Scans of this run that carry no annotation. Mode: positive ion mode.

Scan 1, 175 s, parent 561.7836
Vs (50-100%): 136.0748, 217.1340, 235.1438. S (20-50%): 245.1281, 263.1377, 430.7153, 431.2200. M (5-20%): 120.0812, 137.0769, 159.0902, 218.1425, 230.1143, 236.1472, 264.1404, 360.1888, 361.2001, 365.2195, 502.2637, 527.2947. W (0-5%): 252.0952, 462.2280, 534.2780.

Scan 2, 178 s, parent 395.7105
Vs (50-100%): 86.0954, 120.0811, 136.0738, 155.0798, 229.1539, 233.1292, 245.1278, 261.1238. S (20-50%): 119.0469, 121.0821, 217.1294, 218.1354, 262.1291, 302.1491, 318.1427, 319.1517, 349.1505. M (5-20%): 230.1613, 233.1826, 290.1515, 309.9039, 390.1732.

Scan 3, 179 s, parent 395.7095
Vs (50-100%): 120.0808, 136.0749, 261.1222. S (20-50%): 86.0947, 155.0804, 217.1313, 233.1259, 245.1278, 302.1543. M (5-20%): 110.0695, 116.0686, 127.0842, 137.0751, 152.0683, 229.1483, 230.1597, 233.1638, 290.1500, 319.1556, 326.1450, 383.2287, 390.1797.

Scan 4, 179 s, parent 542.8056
Vs (50-100%): 263.1379, 360.1905. S (20-50%): 86.0951, 120.0831, 126.0504, 215.1370, 229.1519, 230.1107, 446.6809. M (5-20%): 119.0795, 155.0819, 183.1454, 195.1120, 197.1268, 201.1236, 235.1440, 257.1271, 280.1639, 282.1664, 298.1779, 414.6757, 518.7286.

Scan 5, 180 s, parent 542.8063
Vs (50-100%): 263.1375, 360.1924. S (20-50%): 119.0798, 169.1315, 215.1383, 229.1520, 244.1337, 296.1963, 361.1914, 527.2800. M (5-20%): 86.0948, 136.0749, 155.0820, 156.0965, 159.0764, 183.1500, 230.1192, 264.1466, 471.2379, 485.2260, 510.2668, 518.7241.

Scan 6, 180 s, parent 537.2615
Vs (50-100%): 86.0953, 136.0764, 198.1097, 215.1415, 245.1112, 314.1664, 405.2135, 495.2393. S (20-50%): 107.0471, 110.0695, 156.0770, 159.0918, 200.1258, 266.1388, 313.1449, 364.1943, 456.8337, 475.1870, 488.7509, 496.7450, 519.2531, 523.2353.

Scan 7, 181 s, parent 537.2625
Vs (50-100%): 84.0417, 86.0962, 136.0709, 167.0880, 214.0831, 216.1204, 229.1547, 235.1451, 313.1552, 495.2407, 495.7420, 510.7425. S (20-50%): 115.0851, 132.0997, 180.0991, 183.1495, 199.1777, 200.1088, 243.1350, 325.1637, 361.1561, 389.1757.

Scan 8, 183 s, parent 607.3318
Vs (50-100%): 230.1130. S (20-50%): 86.0953, 217.1326, 337.2226, 376.2226. M (5-20%): 120.0808, 129.1018, 136.0737, 173.1308, 183.1475, 213.0874, 213.1605, 245.1284, 251.1052, 252.1360, 269.1587, 365.2182, 380.6693, 399.2111, 426.8184, 439.2868, 484.2861.

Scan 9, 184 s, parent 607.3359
Vs (50-100%): 230.1121. S (20-50%): 337.2244. M (5-20%): 86.0949, 120.0794, 133.0611, 136.0737, 155.0807, 183.1492, 185.1633, 213.0847, 213.1588, 217.1344, 231.1166, 245.1279, 252.1323, 365.2173, 366.2202, 594.3271. W (0-5%): 261.1191, 376.2227, 388.1844, 399.2086.

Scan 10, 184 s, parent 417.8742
Vs (50-100%): 86.0935, 136.0725, 392.1796. S (20-50%): 86.0660, 116.0662, 139.0474, 184.0737, 186.1697, 194.1123, 217.1318, 224.1596, 236.0556, 243.0932, 252.1642, 272.1353, 274.0499, 307.0417, 365.0619, 365.6787, 386.1878, 394.2087, 398.6627.

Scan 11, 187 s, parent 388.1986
Vs (50-100%): 171.1483. S (20-50%): 120.0790, 197.1268, 297.1419, 320.1431, 346.6731, 361.6598, 368.6714. M (5-20%): 98.0634, 172.1520, 199.1473, 301.0763, 318.1124, 345.6682, 346.1710, 359.6750, 360.6645, 369.1726, 369.6819, 375.6569, 376.1656, 384.6758.

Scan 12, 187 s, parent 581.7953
Vs (50-100%): 532.2623, 581.7935. S (20-50%): 171.1492, 523.2495, 532.7673. M (5-20%): 126.0903, 183.1501, 369.1724, 388.2203, 396.2117, 401.6744, 424.6920, 425.1691, 433.1913, 433.6962, 438.2372, 458.2570, 467.7401, 468.2428, 482.7282, 523.7543, 533.2573.

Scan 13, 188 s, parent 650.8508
Vs (50-100%): 230.1127. S (20-50%): 201.1231, 365.2164. M (5-20%): 136.0746, 173.1296, 183.1497, 213.0855, 217.1312, 231.1165, 244.1305, 300.1917, 337.2229, 399.2039, 594.3248. W (0-5%): 120.0787, 133.0591, 155.0797, 233.1248, 263.1389, 338.2227, 366.2251, 609.3391.

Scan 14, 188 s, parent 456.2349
Vs (50-100%): 136.0743. S (20-50%): 235.1443. M (5-20%): 120.0772, 137.0798, 169.0975, 215.1379, 229.1567, 236.1459, 245.1296, 247.1444, 263.1377, 296.1575, 405.2103. W (0-5%): 91.0517, 219.1437, 229.1190, 286.1711, 318.1794, 325.1653, 358.2048, 383.2258, 439.1929.

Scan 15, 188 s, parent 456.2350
Vs (50-100%): 136.0741. S (20-50%): 235.1439. M (5-20%): 86.0950, 137.0781, 217.1349, 229.1486, 286.1744, 292.1282, 383.2240, 405.2082, 439.1960. W (0-5%): 110.0704, 119.0467, 120.0793, 236.1484, 270.1540, 271.1482, 295.0763, 334.1678, 337.1119, 384.2310, 440.1948.

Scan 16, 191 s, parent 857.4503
Vs (50-100%): 245.1116. S (20-50%): 854.5236. M (5-20%): 86.0948, 129.1040, 171.1108, 189.0839, 212.0967, 226.1142, 230.1135, 246.1097, 341.1573, 342.1816, 360.1867, 583.3402, 607.6359, 671.3175, 712.3705, 756.3728, 833.4614, 853.5196, 854.4208, 855.5400.

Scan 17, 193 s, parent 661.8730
Vs (50-100%): 245.1129. S (20-50%): 496.3090. M (5-20%): 86.0942, 102.0536, 110.0705, 120.0787, 187.0673, 199.1846, 227.0994, 246.1157, 355.1663, 397.2409, 398.2501, 455.2615, 468.3122, 472.2953, 478.3178, 555.3248, 557.3420, 583.3242, 584.3187, 594.3628.

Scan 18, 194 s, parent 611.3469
Vs (50-100%): 245.1122. M (5-20%): 86.0944, 120.0807, 169.1327, 197.1248, 246.1161, 295.1854, 296.1971, 342.1825, 356.1423, 367.2677, 395.2637, 427.2677, 455.2661, 472.3009, 486.2719, 555.3347, 583.3207, 584.3221. W (0-5%): 101.0706, 343.1846, 355.1665.

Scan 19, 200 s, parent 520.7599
Vs (50-100%): 464.2182. S (20-50%): 464.7298. M (5-20%): 86.0957, 172.9854, 205.9820, 227.0957, 266.1901, 277.0259, 349.1762, 350.6957, 359.1648, 363.1230, 370.0917, 372.1526, 390.9361, 393.0428, 399.1756, 404.0071, 404.1588, 405.0827, 406.1956, 455.2113.

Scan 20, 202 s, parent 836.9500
Vs (50-100%): 230.1105, 331.1595, 344.1788. S (20-50%): 119.0806, 360.1966, 672.3813, 747.4120. M (5-20%): 120.0778, 182.0852, 199.1205, 213.0837, 229.1144, 251.1051, 287.1336, 298.1812, 298.2046, 397.2325, 486.2585, 553.7944, 627.3538, 707.4121, 834.3834.

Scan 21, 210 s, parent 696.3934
Vs (50-100%): 245.1105. S (20-50%): 86.0943, 173.1299, 360.1913, 583.3250, 628.0007, 638.3536. M (5-20%): 120.0805, 136.0791, 199.1102, 200.1364, 227.1103, 263.1352, 264.1393, 296.2002, 314.2030, 361.1880, 423.1985, 427.2717, 455.2674, 584.3228, 694.3988.

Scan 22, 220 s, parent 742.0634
Vs (50-100%): 200.1386, 666.0159. S (20-50%): 228.1332, 666.6888. M (5-20%): 96.0828, 102.0520, 120.0791, 126.0529, 183.1105, 201.1414, 227.1775, 229.1188, 248.1567, 312.1909, 315.1561, 340.1746, 358.2252, 474.7462, 666.0731, 666.1832, 666.3525, 668.3704.

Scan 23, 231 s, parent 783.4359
Vs (50-100%): 344.1836. S (20-50%): 199.1038, 227.1006, 342.1743, 583.3297, 584.3305. M (5-20%): 85.0773, 86.0941, 169.1310, 183.1120, 229.1084, 298.1759, 345.1829, 391.1978, 392.2419, 427.2692, 455.2650, 537.2986, 571.2870, 573.2336, 638.3536, 713.8666.

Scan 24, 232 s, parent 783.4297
Vs (50-100%): 344.1800. S (20-50%): 86.0956, 227.1027, 242.1458, 308.1965, 345.1881, 403.7252, 583.3282. M (5-20%): 169.1277, 243.1431, 319.6829, 331.1698, 355.1953, 390.1904, 391.2856, 397.2490, 411.6695, 455.2655, 473.2882, 555.3207, 565.8378, 584.3269.

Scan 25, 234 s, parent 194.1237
Vs (50-100%): 135.0440. S (20-50%): 107.0487. M (5-20%): 77.0373, 103.9709, 108.0538, 113.9418, 124.1088, 132.9316, 134.9224, 172.9541. W (0-5%): 187.0220.

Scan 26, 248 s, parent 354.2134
Vs (50-100%): 233.1894. M (5-20%): 90.9766, 217.1593, 234.1927. W (0-5%): 86.9547, 110.0982, 129.1399, 136.9202, 138.0585, 140.0638, 161.0887, 178.8916, 182.9361, 185.1149, 206.9270, 213.1628, 227.1418, 245.0810, 253.1542, 295.1603, 328.9884, 334.1376.

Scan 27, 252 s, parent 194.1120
Vs (50-100%): 107.0476, 135.0437. M (5-20%): 77.0375, 91.0533, 98.0588, 100.0761, 105.0773, 136.0479, 137.1578, 150.9304, 165.0350, 166.9488, 170.0267, 194.1155. W (0-5%): 103.0513, 119.9188, 145.9203, 180.9053.

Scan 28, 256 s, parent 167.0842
Vs (50-100%): 84.9584, 120.0790. S (20-50%): 103.0499. M (5-20%): 91.0527, 93.0689, 97.9892, 102.9658, 104.0559, 105.9467, 118.9222, 124.0943, 128.9844, 135.0797, 140.1018, 165.1367.

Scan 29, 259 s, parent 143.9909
Vs (50-100%): 84.9585. S (20-50%): 104.0075, 122.0185. M (5-20%): 78.9956, 80.9916, 91.0542, 97.0083, 98.0991, 99.0020, 101.9505, 102.9694, 113.0329, 116.9364, 118.0611, 120.9805, 124.0120, 130.0225, 134.0116. W (0-5%): 79.0513, 83.9273, 90.9888, 112.9776.

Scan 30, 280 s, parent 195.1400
Vs (50-100%): 107.0484, 135.0416. S (20-50%): 136.0457. M (5-20%): 76.9275, 98.0565, 108.0537, 109.0996, 123.0871, 134.9191, 135.0647, 169.1329, 178.0824, 188.9108. W (0-5%): 130.9265.

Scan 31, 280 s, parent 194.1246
Vs (50-100%): 135.0433. S (20-50%): 107.0503. M (5-20%): 79.0517, 97.0629, 101.9819, 105.0661, 107.0912, 123.1134, 125.0160, 132.9262, 134.9911, 151.0934, 170.9671. W (0-5%): 133.0651.

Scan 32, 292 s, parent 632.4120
Vs (50-100%): 355.2627. S (20-50%): 356.2661, 465.2516. M (5-20%): 373.2737, 374.2747, 431.2758, 447.2414, 466.2572, 483.2617. W (0-5%): 213.1636, 245.1546, 319.2380, 337.2527, 357.2702, 419.2633, 428.2699, 428.7728, 429.2328, 432.2799, 448.2448, 467.2574, 484.2644.

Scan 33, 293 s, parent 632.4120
Vs (50-100%): 355.2623. S (20-50%): 356.2656, 465.2527. M (5-20%): 373.2743, 374.2771, 431.2765, 447.2405, 448.2464, 483.2617. W (0-5%): 147.1135, 213.1613, 245.1516, 337.2509, 357.2711, 410.2559, 410.7563, 419.2597, 429.2339, 432.2804, 437.2701, 466.2548, 484.2685.

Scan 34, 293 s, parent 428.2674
Vs (50-100%): 355.2624. S (20-50%): 356.2655. M (5-20%): 213.1641, 373.2719, 411.2219. W (0-5%): 145.0999, 147.1158, 159.1151, 161.1292, 185.1297, 199.1467, 215.1765, 227.1784, 245.1536, 247.1653, 261.1855, 273.1879, 319.2388, 337.2502, 357.2671, 374.2725, 393.2121.

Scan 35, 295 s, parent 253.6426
Vs (50-100%): 215.1204, 224.1238. S (20-50%): 81.0698, 107.0837, 170.0792, 176.0846, 197.1076, 233.1292. M (5-20%): 131.0820, 135.1215, 143.0836, 145.0998, 159.0235, 161.0722, 167.0835, 169.0865, 172.1247, 183.0855, 184.0927, 197.0431, 213.0243, 239.1797.

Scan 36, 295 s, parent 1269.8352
Vs (50-100%): 861.5474, 862.5502. S (20-50%): 453.2609. M (5-20%): 857.5354, 863.5590. W (0-5%): 373.2759, 451.2371, 454.2624, 455.2589, 660.3899, 841.5538, 843.5263, 855.5313, 856.5294, 856.5836, 863.0567, 864.5524, 879.5585, 880.5522, 880.5970, 881.5692, 1269.8223.

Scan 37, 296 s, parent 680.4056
Vs (50-100%): 355.2632. S (20-50%): 356.2677, 373.2653. M (5-20%): 319.2343, 357.2633, 392.2445, 410.7666, 419.2619, 428.7879, 431.2804, 456.7402, 457.2496, 465.2506, 606.8845, 614.8937, 623.4191, 623.9084, 632.4090, 632.9113, 633.3904, 651.4026, 651.8762.

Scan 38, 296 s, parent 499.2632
Vs (50-100%): 453.2552. S (20-50%): 454.2663. M (5-20%): 455.2643, 471.2694. W (0-5%): 107.0828, 119.0814, 195.0370, 195.1352, 281.1314, 355.2622, 427.1919, 429.7310, 431.2784, 435.2432, 436.2470, 437.2726, 447.2404, 447.3055, 451.2281, 455.2347, 456.7354, 496.3028.

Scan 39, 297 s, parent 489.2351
Vs (50-100%): 447.2415, 465.2556. S (20-50%): 431.2754. M (5-20%): 80.9466, 158.0408, 179.0394, 189.1596, 212.1416, 226.9523, 337.1437, 355.2585, 393.2079, 403.0625, 407.6629, 429.2307, 432.2822, 433.2435, 448.2591, 453.2602, 456.2405, 466.2570, 483.2543.

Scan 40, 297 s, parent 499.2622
Vs (50-100%): 453.2607. S (20-50%): 454.2619. M (5-20%): 418.2397, 431.2781, 445.2274, 451.2302, 455.2744, 469.2484, 471.2677. W (0-5%): 263.1476, 271.1071, 335.1554, 354.2105, 355.2668, 383.1948, 411.2050, 417.2353, 426.2085, 435.2520, 447.2358, 465.2078, 487.2568.

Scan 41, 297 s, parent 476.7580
Vs (50-100%): 355.2616, 447.2375, 465.2531. M (5-20%): 143.9939, 167.1104, 241.1990, 247.1670, 356.2680, 357.2645, 373.0135, 373.2705, 398.0369, 425.2318, 429.2302, 431.2774, 432.2727, 433.2865, 447.7343, 448.2386, 456.2518, 466.2560. W (0-5%): 213.1738.

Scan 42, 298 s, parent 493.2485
Vs (50-100%): 447.2408, 465.2491, 466.2512. S (20-50%): 411.2186, 429.2374, 431.2727, 483.2700. M (5-20%): 110.0596, 191.1010, 197.1337, 310.1517, 355.2561, 366.0796, 393.2323, 417.2444, 430.2332, 432.2901, 447.3041, 448.2539, 453.2715, 459.3905, 467.2742.

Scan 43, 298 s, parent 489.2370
Vs (50-100%): 447.2420, 453.2571, 465.2511. S (20-50%): 429.2313, 431.2790, 456.2373, 483.2622, 489.2398. M (5-20%): 82.9468, 84.9580, 95.0842, 211.1432, 226.9329, 355.2634, 408.6508, 412.2271, 430.2238, 438.7454, 447.4666, 448.2569, 449.2393, 454.2639.

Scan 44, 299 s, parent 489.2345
Vs (50-100%): 465.2505. S (20-50%): 80.9470, 393.2066, 431.2722, 447.2372, 453.2584, 466.2522, 483.2756. M (5-20%): 108.0883, 185.1285, 262.1000, 266.0777, 328.9589, 338.0476, 355.2666, 377.1015, 411.2220, 412.2249, 432.2695, 433.2356, 448.2430, 456.2526.

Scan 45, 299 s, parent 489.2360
Vs (50-100%): 447.2400, 465.2524. S (20-50%): 80.9473, 429.2251, 431.2725, 433.2393, 453.2638. M (5-20%): 109.0657, 133.0999, 153.1022, 186.0148, 186.1375, 189.0840, 213.1602, 250.9392, 251.1837, 337.2538, 372.8614, 393.2134, 432.2786, 466.2473, 483.2574.

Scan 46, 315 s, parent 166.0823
Vs (50-100%): 84.9592. S (20-50%): 102.9721, 103.0520, 120.0799, 124.0855. M (5-20%): 82.9882, 84.0418, 85.9631, 91.0514, 98.0598, 108.0211, 150.0719. W (0-5%): 85.0744, 97.9895, 105.0421.

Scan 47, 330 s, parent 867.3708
Vs (50-100%): 453.1682. M (5-20%): 454.1726, 455.1801. W (0-5%): 80.9465, 120.0771, 302.9217, 354.9944, 402.8359, 416.9028, 437.1996, 443.0474, 453.8392, 456.1622, 474.2520, 507.9417, 642.7625, 675.7161, 716.7446, 733.6696, 759.0710, 778.4908, 806.4379.

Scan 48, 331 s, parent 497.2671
Vs (50-100%): 437.1898. S (20-50%): 438.1981. M (5-20%): 83.0606, 84.9112, 90.9736, 99.9775, 128.9537, 161.0118, 162.9188, 179.0235, 184.0751, 203.0291, 229.0459, 269.0680, 278.0791, 283.0850, 295.0797, 394.8538, 410.9012, 439.1753, 453.2526, 492.0338.

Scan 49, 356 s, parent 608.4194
Vs (50-100%): 357.2787. S (20-50%): 358.2816. M (5-20%): 412.2716, 431.2493, 449.2568, 450.2613, 467.2669. W (0-5%): 175.1472, 221.1530, 247.1667, 261.1826, 275.1975, 339.2634, 340.2693, 359.2828, 394.2648, 403.2698, 403.7704, 412.7733, 413.2392, 432.2509, 468.2762.

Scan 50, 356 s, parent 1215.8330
Vs (50-100%): 823.5404. S (20-50%): 824.5436. M (5-20%): 437.2620, 825.5452, 829.5594. W (0-5%): 431.2560, 438.2646, 826.5455, 827.5361, 830.5615.

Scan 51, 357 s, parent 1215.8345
Vs (50-100%): 823.5396. S (20-50%): 824.5424. M (5-20%): 437.2618, 825.5455, 829.5569. W (0-5%): 431.2579, 432.2591, 826.5425, 827.5335, 830.5590.

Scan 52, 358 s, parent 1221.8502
Vs (50-100%): 829.5568, 830.5601. S (20-50%): 437.2623, 825.5463. M (5-20%): 438.2671, 823.5315, 824.5431, 826.5449, 827.5370, 831.5610. W (0-5%): 415.2825, 433.2599, 435.2501, 436.2477, 455.2778, 809.5466, 811.5379, 828.5436, 832.5609, 833.5568.

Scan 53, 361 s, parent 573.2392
Vs (50-100%): 437.2679. S (20-50%): 438.2667, 505.2466. M (5-20%): 128.9479, 140.0732, 153.9799, 168.9297, 303.1842, 305.9291, 340.8773, 357.2865, 396.2187, 398.2629, 435.2529, 437.2071, 449.2581, 463.1541, 467.2594, 509.3460, 513.1533, 530.2006, 571.2939.

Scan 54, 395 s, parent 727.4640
Vs (50-100%): 727.4656. S (20-50%): 252.8747. M (5-20%): 158.9632, 190.9360, 238.9697, 280.8680, 288.0935, 320.8745, 338.3391, 371.8195, 394.2917, 411.1219, 448.7250, 465.2824, 472.8378, 526.2852, 569.1656, 599.1655, 641.2793, 658.9525, 686.4276, 707.9058.

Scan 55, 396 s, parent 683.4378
Vs (50-100%): 683.4379. M (5-20%): 200.9539, 345.2398, 359.0219, 412.8738, 434.8306, 522.7700, 551.2691, 565.2135. W (0-5%): 107.9652, 133.0820, 192.1043, 299.0621, 346.7895, 356.9197, 371.1945, 378.9110, 483.2647, 493.1718, 499.1233, 545.8541, 680.4797.

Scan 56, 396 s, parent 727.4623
Vs (50-100%): 727.4646. M (5-20%): 90.9741, 226.9490, 252.8719, 269.1861, 313.1177, 317.9621, 320.8642, 354.8933, 377.2304, 379.0866, 388.2219, 388.8497, 414.1933, 456.8541, 457.1988, 460.3489, 477.2124, 606.0994, 625.7806, 661.1130, 723.9321.

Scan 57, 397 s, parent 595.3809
Vs (50-100%): 595.3804. S (20-50%): 200.9523. M (5-20%): 88.0743, 146.9524, 184.8864, 185.8866, 191.0270, 215.0892, 216.9430, 226.9431, 234.9159, 252.8788, 258.8185, 262.8664, 272.1548, 298.1649, 343.7743, 346.7943, 410.1081, 416.8762, 420.9194, 593.3548.

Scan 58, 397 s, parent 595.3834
Vs (50-100%): 595.3826. S (20-50%): 252.8762. M (5-20%): 90.9770, 111.0433, 175.0712, 184.8876, 200.9455, 226.9568, 253.8786, 255.1794, 260.1106, 268.2721, 320.8571, 323.1898, 333.2334, 347.7831, 431.2657, 479.2089, 479.3867, 504.4183, 566.0976, 592.1769.

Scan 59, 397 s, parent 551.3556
Vs (50-100%): 551.3547. M (5-20%): 81.0710, 128.9527, 174.9540, 188.0735, 211.0160, 221.1142, 225.1071, 226.9509, 229.0718, 266.0688, 272.1649, 274.1112, 277.1017, 310.8269, 331.1716, 351.1393, 367.2023, 435.2583, 458.9060, 499.4713, 515.2534.

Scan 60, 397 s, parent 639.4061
Vs (50-100%): 639.4144. M (5-20%): 184.8910, 200.9523, 226.9474, 236.9157, 238.0683, 299.0033, 311.2818, 346.2804, 418.8975, 484.9669, 590.1935, 595.1948, 636.4789. W (0-5%): 128.9516, 158.9610, 268.9417, 369.1105, 386.8714, 437.1870, 458.9500, 583.1089.

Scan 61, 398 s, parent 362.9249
Vs (50-100%): 90.9757. S (20-50%): 184.8868. M (5-20%): 123.0730, 163.0033, 182.8920, 226.9532, 343.2900, 347.3304, 361.2401.

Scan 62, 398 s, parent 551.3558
Vs (50-100%): 551.3565. M (5-20%): 158.9633, 184.8889, 199.0971, 283.0586, 548.4963, 549.3720, 549.8257. W (0-5%): 80.9446, 127.0335, 202.9796, 259.1610, 291.2374, 336.2340, 345.2422, 349.2338, 423.0652, 476.1659, 479.1566, 488.8937, 520.1561, 549.5200.

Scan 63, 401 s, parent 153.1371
Vs (50-100%): 153.1372. M (5-20%): 96.0797, 125.1058. W (0-5%): 94.0603, 97.0823, 107.0238, 112.0936, 120.0676.

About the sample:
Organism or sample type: Prevotella oralis
MS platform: maXis
Preparation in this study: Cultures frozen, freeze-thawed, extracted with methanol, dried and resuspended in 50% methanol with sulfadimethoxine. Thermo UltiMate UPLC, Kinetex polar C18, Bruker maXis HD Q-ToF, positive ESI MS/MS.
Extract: methanol
Medium: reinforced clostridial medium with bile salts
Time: 72 h anaerobic incubation
Strain: Prevotella oralis HGA0225
Method: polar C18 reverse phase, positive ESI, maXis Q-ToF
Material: bacterial culture
Project: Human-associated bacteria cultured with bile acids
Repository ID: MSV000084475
